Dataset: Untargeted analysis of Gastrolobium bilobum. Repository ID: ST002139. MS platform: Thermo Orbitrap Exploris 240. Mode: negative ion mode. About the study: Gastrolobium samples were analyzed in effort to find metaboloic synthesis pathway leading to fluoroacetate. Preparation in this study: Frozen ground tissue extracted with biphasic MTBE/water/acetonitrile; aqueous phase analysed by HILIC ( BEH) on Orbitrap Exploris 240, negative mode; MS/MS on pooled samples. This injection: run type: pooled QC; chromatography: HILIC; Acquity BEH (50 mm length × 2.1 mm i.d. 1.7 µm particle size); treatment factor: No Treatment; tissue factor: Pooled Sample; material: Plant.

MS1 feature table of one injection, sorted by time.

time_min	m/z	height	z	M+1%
1.14	253.0314	1.7e5	-	-
1.14	237.0089	1.6e5	-	-
1.14	88.0040	7.8e4	-	-
1.14	226.0125	6.7e4	-	-
1.14	234.8322	6.7e4	-	-
1.14	355.0095	6.6e5	1	15
1.14	290.9446	3.9e5	-	-
1.14	80.9748	1.0e5	-	-
1.14	331.9478	7.3e4	-	-
1.14	304.0287	6.8e4	-	-
1.14	280.9158	6.4e4	-	-
1.14	347.0731	6.1e4	-	-
1.14	257.0779	5.4e4	-	-
1.14	250.0027	1.0e5	-	-
1.15	272.0259	1.9e5	-	-
1.15	417.0788	4.3e5	-	-
1.15	337.0189	6.4e4	-	-
1.15	272.9428	4.9e4	-	-
1.15	351.0569	1.3e5	-	-
1.15	379.0366	5.3e4	-	-
1.15	229.9971	2.4e5	-	-
1.15	245.0675	1.3e5	-	-
1.15	383.9903	1.2e5	-	-
1.15	360.9982	9.6e4	-	-
1.15	146.0346	5.8e4	-	-
1.15	362.8753	5.7e4	-	-
1.15	408.0552	5.6e4	-	-
1.15	323.0234	5.4e4	-	-
1.16	173.9262	2.3e5	-	-
1.16	418.0821	9.5e4	-	-
1.16	403.0995	9.0e4	-	-
1.16	281.0441	7.2e4	-	-
1.16	245.0070	6.9e4	-	-
1.16	159.0300	7.3e4	-	-
1.16	311.0748	6.2e4	-	-
1.16	488.9171	6.1e4	-	-
1.16	344.0734	5.6e4	-	-
1.16	358.0588	2.6e5	1	27
1.16	302.0454	1.2e5	-	-
1.16	307.9347	9.6e4	-	-
1.16	332.0735	8.7e4	-	-
1.16	61.9894	5.7e4	-	-
1.16	129.9364	1.2e5	-	-
1.16	395.0110	6.4e4	-	-
1.16	238.0094	5.2e4	-	-
1.17	342.9871	3.0e5	1	18
1.17	311.0498	2.2e5	-	-
1.17	388.9924	1.4e5	-	-
1.17	327.0236	1.5e5	-	-
1.17	146.9234	8.8e4	-	-
1.17	340.9214	8.1e4	-	-
1.17	111.0204	5.7e4	-	-
1.17	339.0933	4.0e5	1	18
1.17	407.0520	3.4e5	-	-
1.17	291.0835	1.4e5	-	-
1.17	91.0099	9.7e4	-	-
1.17	231.9392	6.0e4	-	-
1.17	391.1359	2.7e5	1	24
1.17	253.9979	1.0e5	-	-
1.17	410.9744	8.9e4	-	-
1.17	305.0010	5.2e4	-	-
1.18	227.0562	1.1e5	-	-
1.18	325.1141	2.4e5	-	-
1.18	93.0206	1.8e5	-	-
1.18	390.8704	7.0e4	-	-
1.18	79.0176	5.2e4	-	-
1.18	66.0098	1.2e5	-	-
1.18	245.0069	6.3e4	-	-
1.18	147.0663	2.1e5	-	-
1.18	356.0129	5.1e4	-	-
1.19	342.1042	3.6e5	1	24
1.19	68.9959	7.5e4	-	-
1.19	325.0777	5.7e4	-	-
1.19	308.0738	1.7e5	-	-
1.19	347.0982	8.2e4	-	-
1.19	221.0455	5.1e4	-	-
1.19	328.0787	6.4e5	1	20
1.19	315.0854	5.7e4	-	-
1.20	212.0412	6.7e4	-	-
1.20	209.9190	5.2e4	-	-
1.20	163.9288	8.2e4	-	-
1.20	268.0050	6.2e4	-	-
1.20	159.8787	6.0e4	-	-
1.20	210.8673	5.6e4	-	-
1.20	185.0222	5.3e4	-	-
1.21	258.9159	1.5e5	-	-
1.21	188.8947	6.6e4	-	-
1.21	190.0356	5.9e4	-	-
1.21	258.0255	6.5e5	1	12
1.21	240.9021	1.2e5	-	-
1.21	254.0016	6.5e4	-	-
1.21	294.0467	5.9e4	-	-
1.21	191.9320	5.6e4	-	-
1.21	236.9008	5.2e4	-	-
1.21	122.0248	5.0e4	-	-
1.21	185.9491	4.9e4	-	-
1.21	452.2138	5.0e5	1	24
1.21	84.0091	3.5e5	-	-
1.21	192.9109	8.7e4	-	-
1.21	263.9198	6.5e4	-	-
1.21	195.9060	5.9e4	-	-
1.21	213.9166	5.0e4	-	-
1.22	435.2236	3.9e5	1	21
1.22	485.1300	6.2e4	-	-
1.22	162.9399	5.8e4	-	-
1.22	194.9886	5.2e4	-	-
1.22	243.8992	4.1e5	-	-
1.22	277.0396	2.2e5	1	23
1.22	124.9840	1.5e5	-	-
1.22	213.8833	1.2e5	-	-
1.22	444.1725	9.1e4	-	-
1.22	239.9034	9.0e4	-	-
1.22	425.1948	6.8e4	-	-
1.22	427.1816	5.4e4	-	-
1.22	207.9187	3.4e5	-	-
1.22	168.8871	1.2e5	-	-
1.22	325.1503	6.2e4	-	-
1.22	316.7392	5.2e4	-	-
1.22	212.8848	1.9e5	-	-
1.22	245.8948	1.5e5	-	-
1.22	361.1141	1.0e5	-	-
1.22	159.8868	7.2e4	-	-
1.23	186.8976	1.7e5	-	-
1.23	188.8615	1.2e5	-	-
1.23	378.1041	9.8e4	-	-
1.23	325.1843	5.9e4	-	-
1.23	342.1406	5.2e4	-	-
1.23	478.1567	3.5e5	1	18
1.23	224.9088	2.2e5	-	-
1.23	164.0578	7.7e4	-	-
1.23	451.1377	6.1e4	-	-
1.23	186.8640	5.2e4	-	-
1.23	461.1667	2.0e5	-	-
1.23	520.1670	5.1e4	-	-
1.23	197.9632	4.9e4	-	-
1.24	199.8869	1.0e5	-	-
1.24	263.0407	7.4e4	-	-
1.24	326.8302	5.4e4	-	-
1.24	194.9243	6.6e4	-	-
1.24	275.8797	5.8e4	-	-
1.24	307.8560	5.7e4	-	-
1.24	328.1250	6.8e4	-	-
1.24	311.1348	5.7e4	-	-
1.24	195.8553	5.2e4	-	-
1.25	185.8657	2.4e5	-	-
1.25	281.0514	2.1e5	-	-
1.25	192.9286	1.4e5	-	-
1.25	68.0016	1.3e5	-	-
1.25	450.1980	1.3e5	-	-
1.25	171.9469	9.7e4	-	-
1.25	226.9092	6.4e4	-	-
1.25	489.1977	6.3e4	-	-
1.25	153.9000	5.1e4	-	-
1.25	175.9812	5.0e4	-	-
1.25	180.8997	1.7e5	-	-
1.25	506.1879	1.3e5	-	-
1.25	297.1530	5.4e4	-	-
1.25	289.0015	5.1e4	-	-
1.25	335.8910	7.8e4	-	-
1.25	197.8522	6.2e4	-	-
1.25	161.8845	5.4e4	-	-
1.25	189.0768	3.3e5	1	8
1.25	386.8412	1.6e5	-	-
1.25	347.0731	5.6e4	-	-
1.26	191.8551	4.5e5	-	-
1.26	197.8898	3.0e5	-	-
1.26	141.8681	1.7e5	-	-
1.26	143.8652	9.0e4	-	-
1.26	188.9493	8.5e4	-	-
1.26	225.8973	7.9e4	-	-
1.26	190.8586	7.4e4	-	-
1.26	338.8594	5.9e4	-	-
1.26	144.9433	5.3e4	-	-
1.26	376.8124	6.8e4	-	-
1.26	388.8417	5.2e4	-	-
1.26	250.0429	1.0e5	-	-
1.26	172.8679	8.4e4	-	-
1.26	299.9191	5.2e4	-	-
1.27	182.8967	6.2e4	-	-
1.27	170.8708	1.4e5	-	-
1.27	161.0820	8.7e4	-	-
1.27	202.0736	7.2e4	-	-
1.27	369.1403	3.2e5	1	19
1.27	359.1115	1.6e5	1	19
1.27	136.9098	5.9e4	-	-
1.27	437.1267	1.2e5	-	-
1.28	103.0036	4.7e5	-	-
1.28	179.0384	1.8e5	-	-
1.28	138.8602	8.4e4	-	-
1.28	465.1446	5.8e4	-	-
1.28	360.0549	4.5e5	1	12
1.28	120.0316	1.7e5	-	-
1.28	68.9958	7.1e4	-	-
1.28	227.0539	6.5e4	-	-
1.28	142.0663	5.4e4	-	-
1.28	282.0387	6.0e5	1	14
1.28	441.1616	2.3e5	1	27
1.28	157.8719	1.1e5	-	-
1.28	246.1330	6.3e4	-	-
1.28	291.0358	1.2e5	-	-
